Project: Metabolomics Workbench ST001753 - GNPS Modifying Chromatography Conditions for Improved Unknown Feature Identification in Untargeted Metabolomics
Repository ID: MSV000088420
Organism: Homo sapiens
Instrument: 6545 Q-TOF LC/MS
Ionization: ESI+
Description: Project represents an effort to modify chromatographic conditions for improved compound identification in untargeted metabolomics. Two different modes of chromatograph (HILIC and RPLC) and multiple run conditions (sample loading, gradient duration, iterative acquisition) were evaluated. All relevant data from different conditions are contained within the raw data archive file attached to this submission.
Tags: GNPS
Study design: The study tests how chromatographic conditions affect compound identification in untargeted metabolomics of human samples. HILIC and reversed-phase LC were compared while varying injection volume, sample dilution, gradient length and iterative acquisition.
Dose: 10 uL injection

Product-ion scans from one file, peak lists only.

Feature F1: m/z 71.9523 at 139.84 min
71.952	999
55.957	232
44.050	174
55.934	156
42.034	109
56.049	102
41.041	99
40.216	28
55.053	21
57.058	14
56.072	10

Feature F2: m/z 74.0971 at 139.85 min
46.066	999
44.050	453
74.097	191
45.058	29

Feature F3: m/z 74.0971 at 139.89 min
46.065	999
44.050	315
74.097	224
45.058	45

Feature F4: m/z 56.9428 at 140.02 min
55.935	999
56.942	328
56.050	191
56.964	50

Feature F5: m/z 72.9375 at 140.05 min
55.935	999
72.937	912
45.034	257
55.956	75
42.034	57
41.039	46
44.050	26
46.065	25

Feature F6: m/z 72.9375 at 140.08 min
55.934	999
72.937	757
45.034	235
45.053	78
41.038	64
43.038	53
57.051	44

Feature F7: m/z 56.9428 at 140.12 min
56.942	999
41.037	20

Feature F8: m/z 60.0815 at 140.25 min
44.050	999
45.058	502
60.081	175
43.028	31
43.017	27
44.013	21

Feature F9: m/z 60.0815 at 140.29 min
44.050	999
45.057	321
60.081	192
43.019	47
42.034	31
43.027	20

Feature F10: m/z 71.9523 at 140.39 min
71.952	999
42.034	307
57.058	193
55.934	144
56.964	133
43.055	99
41.038	95
55.956	87
42.010	75
55.053	55
40.970	51
56.048	34
56.035	31
70.220	11
44.145	10
42.058	7

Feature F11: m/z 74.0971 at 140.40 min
46.065	999
44.050	435
74.096	205
45.058	78

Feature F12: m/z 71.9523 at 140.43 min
71.952	999
44.050	258
70.064	147
57.057	64
55.957	63
42.034	62
55.054	51
66.050	18
42.114	17
40.295	15
56.031	13

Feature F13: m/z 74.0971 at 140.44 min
46.066	999
44.050	309
74.097	208
45.057	25

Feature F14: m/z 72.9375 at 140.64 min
72.937	999
55.934	768
45.034	157
55.054	59
43.017	41
41.039	40
58.040	37

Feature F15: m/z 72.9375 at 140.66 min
72.937	999
55.934	770
45.034	262
43.018	93
55.956	58
44.050	41
44.013	39
41.038	25
44.998	20

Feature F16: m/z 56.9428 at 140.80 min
55.934	999
56.965	258
56.942	244
56.050	32
56.165	14

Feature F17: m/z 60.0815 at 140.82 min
44.050	999
45.058	448
60.081	232
43.018	60

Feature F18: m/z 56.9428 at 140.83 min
55.935	999
56.942	482
56.965	167
56.049	58
57.176	19
57.052	18
56.408	15
56.421	11

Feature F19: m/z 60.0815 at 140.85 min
44.050	999
45.058	178
60.081	87
43.030	48

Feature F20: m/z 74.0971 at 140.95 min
46.066	999
44.050	380
74.097	249
45.058	47

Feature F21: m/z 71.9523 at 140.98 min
71.952	999
44.050	239
55.957	231
57.059	115
55.934	80
42.034	75
56.049	12

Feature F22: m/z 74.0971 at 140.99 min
46.066	999
44.050	342
74.097	198
45.058	51

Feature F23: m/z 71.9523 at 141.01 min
71.952	999
44.050	565
55.957	177
42.034	167
55.055	68
57.058	67
70.063	58
45.209	26
44.301	14
40.151	12

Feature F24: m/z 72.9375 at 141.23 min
55.935	999
72.937	938
44.050	105
42.034	63
43.018	55
45.034	53
57.058	27

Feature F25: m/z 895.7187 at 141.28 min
895.714	999
319.220	17
511.039	9
628.702	7
678.471	7
828.590	5

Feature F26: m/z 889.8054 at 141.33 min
889.802	999
575.495	19
576.487	17
613.906	14
577.522	13
769.588	12
601.525	11
629.550	11
422.035	11
811.526	9
578.525	9
775.649	9
858.578	9
593.832	7
578.559	6
573.487	5

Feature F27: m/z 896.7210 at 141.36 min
896.720	999
40.961	15
639.466	13
750.850	10
621.139	9
857.014	7
817.022	7
261.213	6

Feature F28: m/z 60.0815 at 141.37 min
44.050	999
45.058	379
60.081	118
43.018	39
43.029	34

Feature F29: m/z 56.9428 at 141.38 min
55.934	999
56.942	361
56.965	111
56.049	82
56.444	14

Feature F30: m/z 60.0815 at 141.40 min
44.050	999
45.058	250
60.081	108
42.033	52
43.018	39

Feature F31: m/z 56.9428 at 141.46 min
55.935	999
56.941	201
56.050	117
56.965	82
56.155	15
57.071	9

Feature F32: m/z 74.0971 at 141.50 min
46.066	999
44.050	323
74.097	185
45.058	81

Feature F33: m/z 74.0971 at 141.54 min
46.066	999
44.050	332
74.096	165
45.058	44

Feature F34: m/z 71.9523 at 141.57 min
71.952	999
44.050	238
42.034	182
55.958	133
55.934	53
57.056	52
43.054	39
56.050	32
40.246	16
44.072	9

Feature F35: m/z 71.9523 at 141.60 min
71.952	999
56.050	258
42.034	237
55.957	186
44.050	136
58.067	42
55.934	40
55.053	31
56.963	22
70.065	22
40.079	18
56.086	7

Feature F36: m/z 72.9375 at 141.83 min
72.937	999
55.935	743
45.034	225
41.039	78
45.052	67
44.050	27
46.064	19
58.960	18
44.013	16

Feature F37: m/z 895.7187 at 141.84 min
895.717	999
877.807	8
885.055	7
659.213	5
66.079	5

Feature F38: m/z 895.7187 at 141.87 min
895.715	999
87.043	16
759.902	9
785.228	7
262.925	7

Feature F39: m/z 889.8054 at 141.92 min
889.800	999
821.583	32
633.507	29
601.520	29
46.065	28
440.220	25
577.514	24
617.511	23
674.546	19
578.526	16
576.515	14
575.502	12
743.891	12
763.393	9
840.943	9
819.735	9
871.873	9
299.242	8
537.983	8
749.571	8
602.507	6
836.351	6

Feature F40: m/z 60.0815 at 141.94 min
44.050	999
45.058	339
60.081	108
42.034	30
43.018	27

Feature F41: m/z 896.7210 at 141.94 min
896.719	999
40.961	27
819.023	7

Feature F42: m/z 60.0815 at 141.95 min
44.050	999
45.058	311
60.081	196
43.018	107
41.038	22

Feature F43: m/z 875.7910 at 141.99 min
602.523	999
576.506	850
578.522	808
875.788	634
577.517	460
575.503	391
601.518	380
858.760	110
603.525	88
263.237	81
579.523	59
264.240	33
95.086	30
109.101	25
265.252	25
245.226	24
313.271	21

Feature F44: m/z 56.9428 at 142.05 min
56.942	999
41.039	373

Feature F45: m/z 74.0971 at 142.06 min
46.065	999
44.050	332
74.097	148
45.058	26

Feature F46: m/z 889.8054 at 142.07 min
889.804	999
601.506	60
754.075	53
437.173	38
47.003	31
881.697	28
855.727	27
852.058	26
105.052	22
564.676	16
576.488	16
577.515	14
565.516	14
60.081	13
591.486	13
620.813	13
578.532	12
580.601	11
798.020	10
343.224	10
616.492	9
628.534	9

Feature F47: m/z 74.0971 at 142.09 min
46.066	999
44.050	354
74.097	220
45.057	45

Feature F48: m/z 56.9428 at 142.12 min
56.943	999
41.039	181
42.034	113
41.026	84

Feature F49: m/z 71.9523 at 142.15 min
71.952	999
44.049	65
55.936	49
42.033	48
57.056	46
56.050	41
55.957	39
43.055	25

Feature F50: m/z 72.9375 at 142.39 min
72.937	999
55.935	632
45.034	250
43.018	116
46.065	106
55.053	15

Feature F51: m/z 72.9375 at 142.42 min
72.937	999
55.934	874
45.034	250
43.019	142
44.997	71
42.035	37
41.039	22

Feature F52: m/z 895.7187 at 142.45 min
895.717	999
597.467	16
831.565	9
800.081	8
572.793	7

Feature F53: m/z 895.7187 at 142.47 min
895.716	999
46.067	19
101.116	13
639.487	10

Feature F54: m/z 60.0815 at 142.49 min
44.050	999
45.058	237
60.081	133
43.018	51
43.027	28

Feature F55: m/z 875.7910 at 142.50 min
602.521	999
576.505	919
578.521	862
875.787	642
577.517	494
575.503	417
601.518	414
858.758	117
603.527	108
263.236	83
579.522	56
313.274	52
604.535	50
264.240	45
109.100	40
67.054	39
81.070	35
339.288	33
265.252	29

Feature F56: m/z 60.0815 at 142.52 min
44.050	999
45.058	189
60.081	182
43.018	49

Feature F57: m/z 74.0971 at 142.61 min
46.066	999
44.050	257
74.097	214
45.057	41

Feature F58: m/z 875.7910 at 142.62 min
602.520	999
576.506	877
578.521	809
875.785	610
575.503	457
577.516	431
601.517	336
858.760	111
603.524	79
579.522	75
263.236	44
313.275	41
604.535	37
859.770	35
57.070	35
245.224	31
81.070	26
574.488	24
264.237	24
840.746	24
109.101	23
69.070	23

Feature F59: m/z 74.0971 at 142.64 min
46.065	999
44.050	329
74.097	203
45.058	56

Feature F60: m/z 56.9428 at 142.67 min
56.941	999
41.038	158

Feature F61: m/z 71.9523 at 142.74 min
71.952	999
44.050	398
42.035	122
55.957	97
55.934	84
41.038	58
43.054	55
56.050	52
56.964	39
57.057	22
40.048	19
68.964	14

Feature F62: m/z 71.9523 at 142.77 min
71.952	999
55.935	97
55.957	84
44.049	80
56.050	61
42.034	60
43.042	56
57.057	53
70.063	37
43.053	36
56.108	17
54.043	12
57.071	11
55.999	6

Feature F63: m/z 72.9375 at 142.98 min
72.937	999
55.934	904
45.034	359
41.038	60
56.942	37
